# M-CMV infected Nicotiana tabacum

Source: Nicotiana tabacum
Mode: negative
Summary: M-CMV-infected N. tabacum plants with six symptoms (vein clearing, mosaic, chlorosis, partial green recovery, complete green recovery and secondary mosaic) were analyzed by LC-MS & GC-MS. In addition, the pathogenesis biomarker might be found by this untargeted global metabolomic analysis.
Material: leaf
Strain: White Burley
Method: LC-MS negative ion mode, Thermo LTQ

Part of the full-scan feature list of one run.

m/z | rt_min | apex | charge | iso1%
404.7 | 4.63 | 6.8e2 | - | -
582.9 | 4.64 | 5.4e3 | 1 | 42
289.1 | 4.64 | 1.8e3 | - | -
272.8 | 4.64 | 1.4e3 | - | -
605.0 | 4.64 | 9.5e2 | - | -
394.9 | 4.64 | 8.5e2 | - | -
381.1 | 4.64 | 8.1e2 | - | -
392.7 | 4.64 | 7.7e2 | - | -
405.2 | 4.64 | 7.6e2 | - | -
639.5 | 4.64 | 7.3e2 | - | -
541.4 | 4.64 | 7.3e2 | - | -
662.8 | 4.64 | 6.8e2 | - | -
197.2 | 4.65 | 2.3e3 | - | -
367.2 | 4.65 | 9.2e2 | - | -
661.2 | 4.65 | 9.1e2 | - | -
196.1 | 4.65 | 8.9e2 | - | -
290.4 | 4.65 | 8.6e2 | - | -
501.0 | 4.65 | 8.4e2 | 1 | 51
627.6 | 4.65 | 7.8e2 | 1 | 51
623.3 | 4.65 | 7.5e2 | - | -
449.1 | 4.65 | 6.8e2 | - | -
835.2 | 4.66 | 2.3e3 | 1 | 43
323.2 | 4.66 | 1.6e3 | - | -
440.2 | 4.66 | 1.2e3 | - | -
546.3 | 4.66 | 9.4e2 | - | -
489.1 | 4.66 | 9.1e2 | - | -
385.0 | 4.66 | 9.0e2 | - | -
707.3 | 4.66 | 7.3e2 | - | -
111.1 | 4.66 | 2.8e3 | - | -
715.1 | 4.66 | 1.4e3 | - | -
705.0 | 4.66 | 1.1e3 | - | -
247.1 | 4.66 | 8.8e2 | - | -
440.9 | 4.67 | 1.0e3 | - | -
817.5 | 4.67 | 9.3e2 | - | -
775.2 | 4.67 | 9.0e2 | - | -
370.5 | 4.67 | 7.9e2 | - | -
635.2 | 4.67 | 7.0e2 | - | -
575.3 | 4.68 | 7.5e2 | - | -
174.2 | 4.69 | 4.9e3 | - | -
555.4 | 4.69 | 4.6e3 | 1 | 25
250.9 | 4.69 | 4.0e3 | - | -
747.3 | 4.69 | 2.7e3 | 1 | 40
307.2 | 4.69 | 1.9e3 | - | -
665.6 | 4.69 | 1.0e3 | - | -
368.3 | 4.69 | 1.0e3 | - | -
577.4 | 4.69 | 8.7e2 | - | -
604.4 | 4.69 | 7.4e2 | - | -
813.9 | 4.69 | 7.4e2 | - | -
606.9 | 4.69 | 6.8e2 | - | -
340.5 | 4.69 | 6.8e2 | - | -
699.0 | 4.70 | 2.3e3 | - | -
357.2 | 4.70 | 2.0e3 | - | -
335.0 | 4.70 | 1.3e3 | - | -
808.3 | 4.70 | 1.1e3 | - | -
597.6 | 4.70 | 1.1e3 | - | -
330.3 | 4.70 | 9.2e2 | - | -
434.7 | 4.70 | 8.5e2 | - | -
544.5 | 4.70 | 7.7e2 | - | -
217.2 | 4.70 | 1.2e3 | - | -
459.3 | 4.70 | 1.0e3 | - | -
492.2 | 4.70 | 8.2e2 | - | -
545.3 | 4.70 | 8.1e2 | - | -
484.7 | 4.70 | 7.4e2 | - | -
711.1 | 4.70 | 6.8e2 | - | -
671.2 | 4.70 | 6.8e2 | - | -
483.3 | 4.71 | 1.3e3 | - | -
565.5 | 4.71 | 1.2e3 | 1 | 37
375.1 | 4.71 | 9.8e2 | - | -
240.0 | 4.71 | 8.2e2 | - | -
582.5 | 4.71 | 8.0e2 | - | -
339.3 | 4.71 | 7.7e2 | - | -
399.2 | 4.71 | 7.5e2 | - | -
317.3 | 4.71 | 7.4e2 | - | -
605.5 | 4.71 | 6.7e2 | - | -
337.3 | 4.72 | 2.2e3 | - | -
683.5 | 4.72 | 1.8e3 | 1 | 63
270.6 | 4.72 | 1.5e3 | - | -
212.3 | 4.72 | 1.3e3 | - | -
372.5 | 4.72 | 1.3e3 | - | -
266.6 | 4.72 | 1.2e3 | - | -
265.0 | 4.72 | 1.1e3 | - | -
322.5 | 4.72 | 1.0e3 | - | -
352.4 | 4.72 | 8.8e2 | - | -
677.2 | 4.72 | 7.3e2 | - | -
499.4 | 4.73 | 1.8e3 | - | -
599.4 | 4.73 | 1.5e3 | - | -
353.3 | 4.73 | 1.1e3 | - | -
388.8 | 4.73 | 8.7e2 | - | -
321.2 | 4.73 | 7.6e2 | - | -
652.4 | 4.73 | 7.4e2 | - | -
855.2 | 4.73 | 7.3e2 | - | -
583.6 | 4.73 | 6.8e2 | - | -
395.3 | 4.74 | 4.4e3 | 1 | 29
597.2 | 4.74 | 1.4e3 | - | -
312.3 | 4.74 | 9.5e2 | - | -
646.4 | 4.74 | 9.2e2 | - | -
615.2 | 4.74 | 8.1e2 | - | -
268.3 | 4.74 | 8.0e2 | - | -
412.9 | 4.74 | 7.7e2 | - | -
732.7 | 4.74 | 7.1e2 | - | -
333.3 | 4.75 | 2.6e3 | - | -
341.3 | 4.75 | 1.4e3 | - | -
629.3 | 4.75 | 1.2e3 | 1 | 41
502.4 | 4.75 | 7.6e2 | - | -
643.2 | 4.75 | 7.0e2 | - | -
267.4 | 4.75 | 1.0e3 | - | -
463.2 | 4.75 | 9.2e2 | - | -
479.2 | 4.75 | 8.9e2 | - | -
448.6 | 4.75 | 7.6e2 | - | -
582.7 | 4.75 | 7.3e2 | - | -
674.6 | 4.75 | 7.3e2 | - | -
82.2 | 4.75 | 7.2e2 | - | -
815.7 | 4.75 | 6.8e2 | - | -
515.5 | 4.75 | 6.7e2 | - | -
610.6 | 4.75 | 6.7e2 | - | -
270.2 | 4.76 | 2.8e3 | - | -
504.8 | 4.76 | 1.1e3 | - | -
261.2 | 4.76 | 1.1e3 | - | -
474.4 | 4.76 | 7.1e2 | - | -
688.4 | 4.76 | 6.8e2 | - | -
569.0 | 4.77 | 5.4e3 | 1 | 20
329.1 | 4.77 | 5.2e3 | - | -
398.9 | 4.77 | 2.7e3 | - | -
222.2 | 4.77 | 1.2e3 | - | -
420.9 | 4.77 | 1.2e3 | - | -
473.2 | 4.77 | 1.1e3 | - | -
549.0 | 4.77 | 1.0e3 | - | -
585.5 | 4.77 | 9.1e2 | - | -
390.9 | 4.77 | 8.7e2 | - | -
802.7 | 4.77 | 7.7e2 | - | -
754.7 | 4.77 | 7.4e2 | - | -
395.2 | 4.78 | 4.2e3 | - | -
568.4 | 4.78 | 1.7e3 | - | -
602.8 | 4.78 | 9.6e2 | - | -
370.8 | 4.78 | 9.4e2 | - | -
565.0 | 4.78 | 8.9e2 | - | -
432.7 | 4.78 | 8.3e2 | - | -
644.5 | 4.78 | 8.0e2 | - | -
708.3 | 4.78 | 8.0e2 | - | -
434.8 | 4.78 | 7.7e2 | - | -
480.4 | 4.78 | 7.3e2 | - | -
301.2 | 4.78 | 7.3e2 | - | -
872.7 | 4.79 | 7.0e2 | - | -
327.2 | 4.79 | 5.2e3 | 1 | 36
354.5 | 4.79 | 1.1e3 | - | -
258.8 | 4.79 | 8.6e2 | - | -
669.5 | 4.79 | 8.3e2 | - | -
805.3 | 4.79 | 6.8e2 | - | -
423.4 | 4.80 | 3.8e3 | - | -
694.7 | 4.80 | 1.1e3 | 1 | 43
717.4 | 4.80 | 8.8e2 | - | -
759.3 | 4.80 | 8.7e2 | - | -
427.2 | 4.80 | 8.6e2 | - | -
673.3 | 4.81 | 3.6e3 | 1 | 39
526.3 | 4.81 | 1.5e3 | - | -
296.4 | 4.81 | 1.1e3 | - | -
548.3 | 4.81 | 1.0e3 | - | -
315.4 | 4.81 | 9.3e2 | - | -
641.1 | 4.81 | 8.1e2 | - | -
638.4 | 4.81 | 7.0e2 | - | -
272.8 | 4.82 | 1.5e3 | - | -
672.5 | 4.82 | 1.1e3 | - | -
399.1 | 4.82 | 8.2e2 | - | -
627.2 | 4.82 | 7.2e2 | - | -
607.3 | 4.83 | 1.3e3 | - | -
379.0 | 4.83 | 1.2e3 | - | -
386.9 | 4.83 | 1.1e3 | - | -
469.3 | 4.83 | 8.3e2 | - | -
415.1 | 4.83 | 8.3e2 | - | -
891.6 | 4.83 | 8.1e2 | - | -
265.4 | 4.83 | 8.0e2 | - | -
424.8 | 4.83 | 7.3e2 | - | -
849.6 | 4.83 | 7.2e2 | - | -
650.6 | 4.83 | 7.2e2 | - | -
506.7 | 4.83 | 7.0e2 | - | -
575.3 | 4.83 | 3.1e3 | - | -
280.7 | 4.83 | 1.7e3 | - | -
517.4 | 4.83 | 9.2e2 | - | -
287.0 | 4.83 | 8.4e2 | - | -
509.4 | 4.83 | 8.3e2 | - | -
791.1 | 4.83 | 7.9e2 | - | -
820.6 | 4.83 | 7.0e2 | - | -
479.5 | 4.83 | 6.9e2 | - | -
383.3 | 4.84 | 2.3e3 | - | -
372.5 | 4.84 | 1.4e3 | - | -
371.2 | 4.84 | 1.3e3 | - | -
561.7 | 4.84 | 7.8e2 | - | -
518.4 | 4.84 | 7.3e2 | - | -
630.5 | 4.84 | 7.1e2 | - | -
228.3 | 4.85 | 2.5e3 | - | -
569.0 | 4.85 | 2.3e3 | - | -
307.3 | 4.85 | 1.8e3 | - | -
489.1 | 4.85 | 8.2e2 | - | -
524.5 | 4.85 | 7.9e2 | - | -
660.6 | 4.85 | 7.3e2 | - | -
418.8 | 4.86 | 1.5e3 | - | -
500.5 | 4.86 | 1.3e3 | - | -
319.4 | 4.86 | 9.9e2 | - | -
330.2 | 4.86 | 8.6e2 | - | -
687.0 | 4.86 | 7.5e2 | - | -
713.4 | 4.86 | 6.9e2 | - | -
252.4 | 4.86 | 6.7e2 | - | -
645.4 | 4.87 | 2.2e3 | 1 | 44
499.5 | 4.87 | 1.5e3 | - | -
370.6 | 4.87 | 1.3e3 | - | -
272.5 | 4.87 | 1.2e3 | - | -
96.1 | 4.87 | 1.1e3 | - | -
409.1 | 4.87 | 1.1e3 | - | -
389.1 | 4.87 | 8.6e2 | - | -
378.4 | 4.87 | 7.6e2 | - | -
773.5 | 4.87 | 6.8e2 | - | -
374.7 | 4.87 | 9.8e2 | - | -
363.2 | 4.87 | 8.7e2 | - | -
415.5 | 4.87 | 8.3e2 | - | -
521.4 | 4.88 | 4.9e3 | 1 | 29
413.2 | 4.88 | 2.2e3 | - | -
287.4 | 4.88 | 1.9e3 | 1 | 26
220.3 | 4.88 | 9.6e2 | - | -
590.4 | 4.88 | 7.8e2 | - | -
505.4 | 4.89 | 4.5e3 | 1 | 39
619.4 | 4.89 | 2.9e3 | 1 | 46
588.8 | 4.89 | 2.6e3 | - | -
357.4 | 4.89 | 1.5e3 | - | -
206.3 | 4.89 | 1.2e3 | - | -
789.4 | 4.89 | 1.1e3 | - | -
878.8 | 4.89 | 8.8e2 | - | -
296.2 | 4.89 | 7.2e2 | - | -
370.3 | 4.89 | 7.1e2 | - | -
611.3 | 4.89 | 6.9e2 | - | -
425.3 | 4.90 | 2.4e3 | - | -
328.3 | 4.90 | 2.4e3 | - | -
499.1 | 4.91 | 2.6e3 | - | -
376.2 | 4.91 | 2.0e3 | - | -
930.6 | 4.91 | 1.8e3 | - | -
810.3 | 4.91 | 1.5e3 | - | -
330.6 | 4.91 | 1.1e3 | - | -
520.7 | 4.91 | 9.3e2 | - | -
268.3 | 4.91 | 8.4e2 | - | -
561.3 | 4.91 | 7.7e2 | - | -
704.3 | 4.91 | 7.5e2 | - | -
875.4 | 4.91 | 7.3e2 | - | -
420.3 | 4.91 | 7.3e2 | - | -
746.6 | 4.91 | 6.8e2 | - | -
824.5 | 4.91 | 6.7e2 | - | -
381.2 | 4.91 | 3.8e3 | - | -
382.2 | 4.91 | 2.0e3 | - | -
697.1 | 4.91 | 1.9e3 | - | -
674.4 | 4.91 | 1.2e3 | - | -
388.6 | 4.91 | 9.9e2 | - | -
607.3 | 4.92 | 5.2e3 | 1 | 30
315.3 | 4.92 | 4.4e3 | 1 | 28
265.1 | 4.92 | 2.9e3 | - | -
440.7 | 4.92 | 2.9e3 | 1 | 25
397.3 | 4.92 | 2.3e3 | - | -
501.4 | 4.92 | 1.9e3 | 1 | 52
877.3 | 4.92 | 1.1e3 | - | -
398.3 | 4.92 | 1.1e3 | - | -
286.6 | 4.92 | 9.9e2 | - | -
791.5 | 4.92 | 8.2e2 | - | -
419.4 | 4.92 | 8.0e2 | - | -
759.4 | 4.93 | 5.0e3 | - | -
111.1 | 4.93 | 3.2e3 | - | -
698.3 | 4.93 | 2.6e3 | - | -
888.1 | 4.93 | 1.1e3 | - | -
591.1 | 4.93 | 1.1e3 | - | -
690.5 | 4.93 | 1.1e3 | - | -
873.2 | 4.93 | 1.0e3 | - | -
567.4 | 4.93 | 9.4e2 | - | -
503.4 | 4.94 | 3.7e3 | 1 | 31
801.5 | 4.94 | 2.1e3 | 1 | 65
394.9 | 4.94 | 1.3e3 | - | -
403.3 | 4.94 | 8.2e2 | - | -
671.5 | 4.94 | 8.1e2 | - | -
745.5 | 4.94 | 7.9e2 | - | -
755.2 | 4.94 | 7.9e2 | - | -
775.6 | 4.95 | 3.4e3 | - | -
321.2 | 4.95 | 1.6e3 | - | -
551.0 | 4.95 | 1.5e3 | 1 | 34
789.9 | 4.95 | 9.9e2 | - | -
641.6 | 4.95 | 9.5e2 | - | -
354.6 | 4.95 | 8.1e2 | - | -
870.6 | 4.95 | 7.5e2 | - | -
650.6 | 4.95 | 7.2e2 | - | -
715.2 | 4.95 | 4.0e3 | - | -
391.1 | 4.95 | 1.2e3 | - | -
729.2 | 4.95 | 1.1e3 | - | -
387.3 | 4.95 | 9.9e2 | - | -
317.8 | 4.95 | 9.0e2 | - | -
649.4 | 4.95 | 9.0e2 | - | -
642.4 | 4.95 | 8.6e2 | - | -
821.6 | 4.95 | 8.1e2 | - | -
659.3 | 4.95 | 8.1e2 | - | -
396.4 | 4.95 | 7.8e2 | - | -
638.5 | 4.95 | 7.4e2 | - | -
677.2 | 4.95 | 7.0e2 | - | -
492.6 | 4.95 | 6.7e2 | - | -
287.1 | 4.96 | 2.1e3 | - | -
211.2 | 4.96 | 1.9e3 | - | -
238.3 | 4.96 | 1.5e3 | - | -
482.9 | 4.96 | 1.5e3 | - | -
411.2 | 4.96 | 1.4e3 | - | -
344.6 | 4.96 | 1.3e3 | - | -
395.3 | 4.96 | 1.1e3 | - | -
711.4 | 4.96 | 1.0e3 | - | -
813.5 | 4.96 | 9.1e2 | 1 | 82
705.2 | 4.96 | 7.9e2 | - | -
648.4 | 4.96 | 7.8e2 | - | -
728.3 | 4.96 | 6.9e2 | - | -
569.3 | 4.97 | 2.5e3 | 1 | 32
264.4 | 4.97 | 2.5e3 | - | -
228.3 | 4.97 | 2.3e3 | - | -
326.5 | 4.97 | 9.6e2 | - | -
872.6 | 4.97 | 8.7e2 | - | -
628.4 | 4.97 | 7.6e2 | - | -
272.6 | 4.98 | 1.6e3 | - | -
626.6 | 4.98 | 1.0e3 | - | -
709.6 | 4.98 | 9.5e2 | - | -
741.3 | 4.98 | 9.3e2 | - | -
714.4 | 4.98 | 9.1e2 | - | -
455.4 | 4.98 | 8.2e2 | - | -
591.5 | 4.98 | 8.1e2 | - | -
901.2 | 4.98 | 7.5e2 | - | -
753.5 | 4.98 | 7.0e2 | - | -
972.0 | 4.98 | 6.9e2 | - | -
352.3 | 4.99 | 1.4e3 | - | -
593.4 | 4.99 | 1.1e3 | - | -
525.4 | 4.99 | 1.0e3 | - | -
670.6 | 4.99 | 9.5e2 | - | -
727.2 | 4.99 | 7.2e2 | - | -
381.2 | 4.99 | 2.9e3 | - | -
236.3 | 4.99 | 2.4e3 | - | -
223.1 | 4.99 | 2.1e3 | - | -
515.3 | 4.99 | 1.5e3 | - | -
336.7 | 4.99 | 1.5e3 | - | -
980.9 | 4.99 | 1.4e3 | - | -
382.4 | 4.99 | 1.4e3 | - | -
585.6 | 4.99 | 1.3e3 | - | -
557.4 | 4.99 | 1.2e3 | 1 | 47
781.6 | 4.99 | 1.0e3 | - | -
738.3 | 4.99 | 8.4e2 | - | -
663.0 | 4.99 | 7.1e2 | - | -
726.5 | 4.99 | 6.9e2 | - | -
699.0 | 5.00 | 4.1e3 | 1 | 30
254.5 | 5.00 | 3.4e3 | - | -
160.2 | 5.00 | 2.5e3 | - | -
370.9 | 5.00 | 1.5e3 | - | -
581.4 | 5.00 | 1.3e3 | - | -
834.2 | 5.00 | 1.1e3 | 1 | 60
224.2 | 5.00 | 9.9e2 | - | -
812.5 | 5.00 | 9.2e2 | - | -
675.3 | 5.00 | 9.0e2 | - | -
520.4 | 5.00 | 8.9e2 | - | -
620.1 | 5.00 | 8.4e2 | - | -
956.8 | 5.00 | 7.6e2 | - | -
605.0 | 5.00 | 7.3e2 | - | -
595.4 | 5.00 | 7.1e2 | - | -
766.1 | 5.00 | 7.0e2 | - | -
463.2 | 5.00 | 6.8e2 | - | -
228.9 | 5.01 | 5.2e3 | - | -
250.9 | 5.01 | 3.9e3 | 1 | 19
321.3 | 5.01 | 2.4e3 | - | -
613.3 | 5.01 | 1.6e3 | - | -
643.4 | 5.01 | 9.7e2 | - | -
384.7 | 5.01 | 9.0e2 | - | -
625.6 | 5.01 | 8.2e2 | - | -
480.6 | 5.01 | 7.9e2 | - | -
418.1 | 5.01 | 7.9e2 | - | -
286.5 | 5.01 | 7.7e2 | - | -
985.3 | 5.01 | 7.4e2 | - | -
858.8 | 5.02 | 1.6e3 | - | -
120.1 | 5.02 | 1.6e3 | - | -
335.4 | 5.02 | 1.1e3 | - | -
794.5 | 5.02 | 8.1e2 | - | -
611.3 | 5.02 | 7.7e2 | - | -
847.2 | 5.02 | 7.6e2 | - | -
606.0 | 5.02 | 7.2e2 | - | -
803.3 | 5.02 | 3.5e3 | - | -
111.0 | 5.02 | 2.6e3 | - | -
527.5 | 5.02 | 2.2e3 | 1 | 47
424.4 | 5.02 | 1.6e3 | - | -
665.0 | 5.02 | 1.5e3 | 1 | 52
914.1 | 5.02 | 1.2e3 | - | -
672.6 | 5.02 | 1.1e3 | - | -
232.2 | 5.02 | 9.5e2 | - | -
705.6 | 5.02 | 8.9e2 | - | -
439.3 | 5.02 | 8.7e2 | - | -
445.3 | 5.03 | 4.1e3 | 1 | 27
280.6 | 5.03 | 1.1e3 | - | -
774.3 | 5.03 | 1.1e3 | - | -
444.2 | 5.03 | 1.0e3 | - | -
550.6 | 5.03 | 9.4e2 | - | -
541.4 | 5.03 | 9.1e2 | - | -
407.5 | 5.03 | 9.0e2 | - | -
565.4 | 5.03 | 8.8e2 | - | -
679.2 | 5.03 | 7.3e2 | - | -
221.2 | 5.04 | 5.2e3 | - | -
385.1 | 5.04 | 4.2e3 | 1 | 14
707.3 | 5.04 | 3.3e3 | 1 | 57
421.0 | 5.04 | 3.1e3 | - | -
235.1 | 5.04 | 3.0e3 | - | -
